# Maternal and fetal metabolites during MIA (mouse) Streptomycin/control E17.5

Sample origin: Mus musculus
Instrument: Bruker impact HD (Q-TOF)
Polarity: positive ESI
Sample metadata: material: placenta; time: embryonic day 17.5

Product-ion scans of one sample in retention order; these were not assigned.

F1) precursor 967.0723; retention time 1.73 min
intense (>50%): m/z 922.0152
moderate (10-50%): m/z 923.0303; 205.1018
faint (<10%): m/z 726.7719; 494.9908; 727.1416; 924.0167; 384.1235; 475.1602; 783.5466; 789.9926; 791.0129; 865.6686; 494.8114; 367.1545; 548.9042; 657.9592; 592.9882; 293.1083; 382.8380; 781.0010; 837.2935; 206.0977; 591.1375; 711.5546; 734.1339; 846.3851; 632.3496; 673.2073; 852.1579; 955.0060; 521.0612; 553.8535; 950.0143; 212.9416; 474.9375

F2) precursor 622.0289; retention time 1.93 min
intense (>50%): m/z 622.0283
faint (<10%): m/z 204.9785; 583.2823; 494.5870; 413.9801; 477.0099; 393.9746; 540.0164; 243.9487; 578.5092; 387.9012; 455.9881; 212.9152; 311.9474; 292.9170; 558.0124; 232.9083; 219.0112; 267.9471; 559.0078; 183.9534; 248.9088; 457.9851; 207.9552; 265.9982; 194.9450; 245.9645; 380.9652; 601.0807; 264.9280; 537.9925; 337.2024; 186.9658; 329.9531; 550.4976; 600.7333

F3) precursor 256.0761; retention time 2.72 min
intense (>50%): m/z 112.0496
moderate (10-50%): m/z 86.9892; 129.0579; 239.0532; 167.0236; 147.0539; 233.0426
faint (<10%): m/z 230.9460; 220.9560; 231.0024; 254.0966; 235.0473

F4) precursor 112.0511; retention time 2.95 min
intense (>50%): m/z 112.0510
moderate (10-50%): m/z 106.0161
faint (<10%): m/z 102.8222; 105.6212

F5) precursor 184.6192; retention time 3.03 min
intense (>50%): m/z 110.0726
moderate (10-50%): m/z 86.0976; 166.0652; 149.1076; 131.9997; 183.0322; 143.0490; 156.0794; 84.0633; 160.9435; 173.9874; 183.0706; 163.9402; 84.0819; 97.9704; 160.9716
faint (<10%): m/z 110.0526; 86.9644

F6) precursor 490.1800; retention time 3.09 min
intense (>50%): m/z 490.1763
moderate (10-50%): m/z 488.2715; 120.0800; 421.1250; 129.1025; 488.1952; 126.0214; 199.1083; 241.1283; 153.1019; 313.1381; 320.0735; 377.0993; 126.0420; 361.1628; 487.2347; 171.1129; 252.1028; 139.0572; 177.0308; 488.3152; 125.1088; 86.0675; 486.9228; 88.0402; 336.0457; 416.7290; 485.7615; 397.7060; 296.1082; 414.1544; 460.3622; 472.1560
faint (<10%): m/z 211.1561; 365.1277; 377.1294

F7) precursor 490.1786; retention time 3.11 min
intense (>50%): m/z 490.1807
moderate (10-50%): m/z 488.2624; 126.0371; 171.0583; 488.3165; 129.1041; 143.0645; 199.1117; 181.0950; 180.0882; 290.1128; 226.1544; 249.8936; 421.1217
faint (<10%): m/z 479.7499; 110.0702; 146.0813; 86.0987; 377.0966; 395.1686; 486.9130; 308.0315; 487.0836; 182.0890; 297.1965; 477.4632; 87.0990; 484.7503; 487.2623; 488.0055; 166.0759; 176.1088; 192.1167; 238.1596; 465.1465; 379.2157

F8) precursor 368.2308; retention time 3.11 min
intense (>50%): m/z 368.2293; 269.1603; 110.0735
moderate (10-50%): m/z 166.0616; 237.1346; 251.1513; 315.2107; 366.2104; 366.6990; 209.1404; 270.1422; 296.0341; 354.1693; 164.1165; 129.1047; 215.1368; 305.1696; 356.8418; 203.0796; 84.0804; 348.1447; 365.3467; 320.9891; 129.0663; 223.1576; 353.1776; 366.1269; 156.0747; 256.9936; 156.0111; 266.1472; 334.1234; 293.1548; 84.0306; 221.0369; 220.1081

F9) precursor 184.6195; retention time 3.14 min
intense (>50%): m/z 110.0726
faint (<10%): m/z 111.0733; 138.0654; 181.0538; 111.0542; 86.0982; 122.0921; 168.1109; 132.1073; 166.0616; 170.0814; 165.1017; 102.9714; 149.0216; 112.0817; 114.0954; 151.0448; 157.9851; 159.9663; 167.0727

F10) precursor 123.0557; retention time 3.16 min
intense (>50%): m/z 123.0560
faint (<10%): m/z 106.0287; 104.0182

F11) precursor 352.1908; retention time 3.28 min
intense (>50%): m/z 129.1014
moderate (10-50%): m/z 237.1331; 110.0726; 212.1393; 86.0978; 166.0642; 289.1933; 296.1640; 223.1571; 84.0798; 350.2190; 340.1871; 251.1532; 352.1931; 209.1388; 330.1663; 324.2132; 240.1284; 88.0420; 120.0827; 178.1391; 130.1069; 350.1319; 252.1533; 220.1173; 245.1395; 334.1902; 138.0645; 346.1917; 196.0692; 316.1818; 148.0432; 155.1169; 319.1707; 349.9691; 350.1742

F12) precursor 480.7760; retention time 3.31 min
intense (>50%): m/z 480.7757
moderate (10-50%): m/z 129.1040; 478.7914; 479.2452; 102.0564; 478.2077; 478.2465; 86.0961; 84.0816
faint (<10%): m/z 467.7471; 215.1410; 419.7460; 197.1265; 103.0606; 478.4847; 280.1284; 479.1667; 120.0786; 147.0764; 475.7354; 477.9300; 479.0463; 479.0768; 299.0701; 477.8409; 370.1420; 478.7271; 233.1399; 120.0092; 159.0790; 446.2549; 313.0785; 393.8923; 474.5296; 113.0709; 475.2545

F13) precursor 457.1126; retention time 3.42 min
intense (>50%): m/z 457.1112
moderate (10-50%): m/z 439.0998; 243.0878; 86.0968; 359.1335; 455.2416; 129.1016; 255.1449; 454.7224; 143.1169; 183.1092; 185.1709; 441.3013; 245.1220; 158.0291; 216.0763; 369.6979; 455.1698; 435.9193; 339.2124; 169.1333; 214.1208; 232.1025; 448.2285; 183.1521; 184.0733; 377.1441
faint (<10%): m/z 245.0849; 407.2240; 455.2813; 157.1123; 289.9922; 341.7139; 445.8652; 455.0368; 285.0970

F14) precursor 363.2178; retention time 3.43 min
intense (>50%): m/z 363.2199
moderate (10-50%): m/z 120.0814; 86.0978; 86.0628; 129.1030; 136.0652; 84.0839; 341.7020; 346.1816; 84.0399; 343.2169; 156.0776; 340.9227; 361.7078; 116.0714; 125.0182; 359.1905; 97.0720; 265.1608; 346.3887; 155.1289; 347.8127; 154.0524; 207.1607; 361.1766; 194.0800; 196.0440; 202.1263; 211.1509; 217.1587; 281.0795; 138.0578; 183.1002; 305.1561; 329.2148

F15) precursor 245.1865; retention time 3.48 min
intense (>50%): m/z 86.0960; 227.0870
moderate (10-50%): m/z 198.1134; 199.1833; 229.0898; 129.1010; 149.0108; 203.1214
faint (<10%): m/z 168.0971; 200.1876; 166.0141; 143.0270; 180.0744; 227.1915; 84.0795; 183.0955; 79.0566; 139.0518; 147.0048; 235.0583; 228.0821; 138.0949; 165.1377; 156.1024; 184.0786; 226.0125; 133.0669; 167.0543; 226.1444; 133.1049; 132.1025; 200.0355; 115.0485

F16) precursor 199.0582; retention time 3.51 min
intense (>50%): m/z 199.0594
moderate (10-50%): m/z 152.0720; 169.0666
faint (<10%): m/z 97.0276; 107.0350; 131.9767; 135.0122; 157.0268; 104.9998; 190.0674; 180.0364; 157.9982; 181.1385

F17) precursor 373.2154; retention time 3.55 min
intense (>50%): m/z 243.0904; 172.0865
moderate (10-50%): m/z 147.0795; 130.0493; 86.0973; 364.2140; 84.0438; 216.0763; 308.6960; 116.0698; 328.2103; 226.1573; 364.7148; 248.1241; 371.2245; 89.0622; 356.1957; 346.1996; 217.0651; 171.1095; 224.0377; 225.1687; 289.1651; 373.2162; 85.0617; 188.0607; 312.1247; 258.1456; 284.1726; 291.1563; 333.1829
faint (<10%): m/z 170.1328; 179.0860; 241.1203; 156.9908; 199.0955

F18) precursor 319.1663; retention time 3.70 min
intense (>50%): m/z 319.1654; 130.0668
moderate (10-50%): m/z 85.0298; 176.0708
faint (<10%): m/z 260.0945; 86.0963; 86.0309; 131.0712; 244.0857; 147.1100; 280.0586; 198.0937; 267.0978; 137.9738; 249.0988; 317.2014; 299.1749; 288.1434; 310.6653; 132.0659; 255.0673; 187.0622; 204.1002; 242.1194; 128.0567; 186.9303; 239.1276; 259.1030; 317.1196; 144.1112; 197.0153; 240.9829; 275.1279; 145.1008; 158.1000; 250.0803

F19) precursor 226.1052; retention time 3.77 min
intense (>50%): m/z 226.1043
moderate (10-50%): m/z 99.0818; 221.0498
faint (<10%): m/z 191.0771; 91.0350; 113.0200; 216.0783; 81.0358; 132.1026; 162.0580; 207.1345; 175.9882; 208.1798; 206.9767; 169.0841; 204.9651

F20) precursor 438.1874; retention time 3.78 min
intense (>50%): m/z 297.1080
moderate (10-50%): m/z 182.0802; 114.0935; 383.9745; 226.1109; 435.8878; 131.0870; 142.0882; 120.0823; 415.3766; 156.0798; 114.0602; 387.0487; 348.6865; 257.1084
faint (<10%): m/z 251.1063; 321.1847; 86.1044; 213.0982; 434.9871; 88.0400; 105.0345; 123.0459; 178.0866; 206.0919; 436.2106; 297.0544; 365.0761; 165.0572; 256.9814; 425.3897; 214.0890; 392.3914; 399.2235; 414.6958; 186.1063

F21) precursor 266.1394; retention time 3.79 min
intense (>50%): m/z 146.0985; 266.1372; 220.1327; 192.1049
moderate (10-50%): m/z 129.0670; 251.0944; 193.0079; 164.9292; 237.0379; 193.1059; 232.1038; 209.0380; 255.0741; 221.0937; 86.0982; 129.1002; 148.1053; 175.1370; 118.0643; 195.1126; 203.0080; 256.0141
faint (<10%): m/z 128.9872; 167.0124; 196.0593; 244.1641; 226.1076; 112.0776; 176.1003; 226.0762; 138.0025; 177.0926; 205.1267; 251.9739; 232.9112; 174.9958

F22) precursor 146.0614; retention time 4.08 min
intense (>50%): m/z 146.0607
moderate (10-50%): m/z 122.0192; 118.0650
faint (<10%): m/z 109.0273; 130.0858; 123.0192; 128.9880; 124.0180

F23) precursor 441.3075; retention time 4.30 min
intense (>50%): m/z 326.2441; 229.1560; 441.3057; 213.1623
moderate (10-50%): m/z 185.1641; 116.0702; 439.7017; 159.0898; 211.1489; 327.2422; 86.0978; 378.8716; 393.6966; 437.2881; 361.2534; 409.5007; 152.0783; 390.1492; 435.7602; 229.1185; 130.0675; 230.1581; 132.0861; 340.1270; 352.6803; 366.2441; 422.2267; 439.2888
faint (<10%): m/z 87.0975; 336.2214; 361.1616; 363.2236; 431.8603; 337.1910; 439.1024; 178.0103

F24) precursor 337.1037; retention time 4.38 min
intense (>50%): m/z 337.1023
moderate (10-50%): m/z 101.0575; 218.0664; 309.1233
faint (<10%): m/z 261.1097; 201.1127; 335.1784; 256.2267; 178.9670; 301.0631; 279.0236; 191.1043; 175.1060; 318.0998; 104.0999; 176.0774; 255.0627; 172.0884; 255.0932; 248.9216; 249.0464; 263.0714; 293.0682; 322.1553; 335.1432; 335.2255; 249.2348; 96.1201

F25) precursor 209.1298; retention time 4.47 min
intense (>50%): m/z 209.1300
moderate (10-50%): m/z 149.1067; 177.1023
faint (<10%): m/z 149.0817; 187.0666; 187.0818; 149.0104; 137.0584; 161.9997; 136.0913; 148.1078; 143.9917; 150.1152; 163.1280; 125.9800; 135.0904; 191.1134; 133.0119; 166.9765; 123.0912; 178.1049; 184.9781

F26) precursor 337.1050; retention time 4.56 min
intense (>50%): m/z 337.1062
moderate (10-50%): m/z 166.0852; 104.0531; 229.0977; 335.1464; 319.2782
faint (<10%): m/z 324.3955; 132.0814; 335.1994; 156.0795; 174.0586; 302.0953; 335.1162; 208.0522; 249.9698; 331.2084; 120.0806; 247.0004; 295.0969; 135.0825; 321.0994; 201.1063; 234.1096; 239.0878; 306.1182; 179.0222; 167.0931; 335.0406; 146.0401; 225.9895; 151.0964; 319.2552; 215.0908; 229.1769

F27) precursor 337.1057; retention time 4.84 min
intense (>50%): m/z 337.1054
moderate (10-50%): m/z 322.1981; 335.2051; 278.1843; 259.1690; 192.9894; 305.1843; 231.1808; 243.1177; 241.1429; 181.8030; 243.0986; 319.2710; 216.0997; 335.1157; 335.1661
faint (<10%): m/z 121.0964; 131.0183; 277.0557; 179.0928; 276.1297; 211.0313; 265.8867; 300.1132; 303.0858; 258.1865; 261.1761; 190.9927; 204.9241; 289.1938; 232.9845; 203.1181; 216.1812; 273.1768; 277.1887; 201.9019

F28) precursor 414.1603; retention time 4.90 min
intense (>50%): m/z 122.0277; 293.1407
moderate (10-50%): m/z 254.1267; 284.1346; 275.1271; 233.1196; 299.1407; 240.1261; 281.1306; 226.1064
faint (<10%): m/z 225.1032; 211.0885; 239.1217; 261.1288; 197.1068; 227.1160; 294.1433; 76.0241; 287.1424; 224.0996; 124.0272; 354.1469; 253.1339; 285.1281; 104.9971; 195.0904; 183.0897; 123.0303; 234.1245; 238.1094; 276.1310; 247.1161; 212.1617; 223.0885; 182.0869; 189.0937

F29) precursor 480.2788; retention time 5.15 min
intense (>50%): m/z 480.2738; 126.0219
moderate (10-50%): m/z 208.0650; 462.2693; 337.2524; 355.2652; 320.2488; 464.2602; 347.1380; 338.2601; 213.1623; 159.1184
faint (<10%): m/z 211.1248; 163.1292; 175.1510; 307.2447; 241.1584; 174.1373; 221.0968; 275.1245; 353.1420; 173.1350; 285.8807; 299.0973; 447.1602; 161.1283; 457.2451; 211.1588; 472.1835; 147.1078; 302.1349; 319.2497; 186.0521; 187.1484; 241.1315; 286.1115

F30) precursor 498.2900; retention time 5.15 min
intense (>50%): m/z 480.2785; 126.0212; 498.2947
moderate (10-50%): m/z 355.2634; 462.2686; 481.2847; 319.2455; 159.1184; 482.2773; 337.2598
faint (<10%): m/z 127.0246; 208.0683; 161.1315; 300.1281; 463.2653; 149.1319; 211.1507; 178.1238; 464.1720; 483.2290; 388.8248; 147.1207; 175.1489; 213.1704; 286.1357; 302.1405; 380.2297; 128.0181; 338.2466; 461.1545; 148.0041; 474.2110; 337.2139; 465.2813; 118.0505; 131.0832
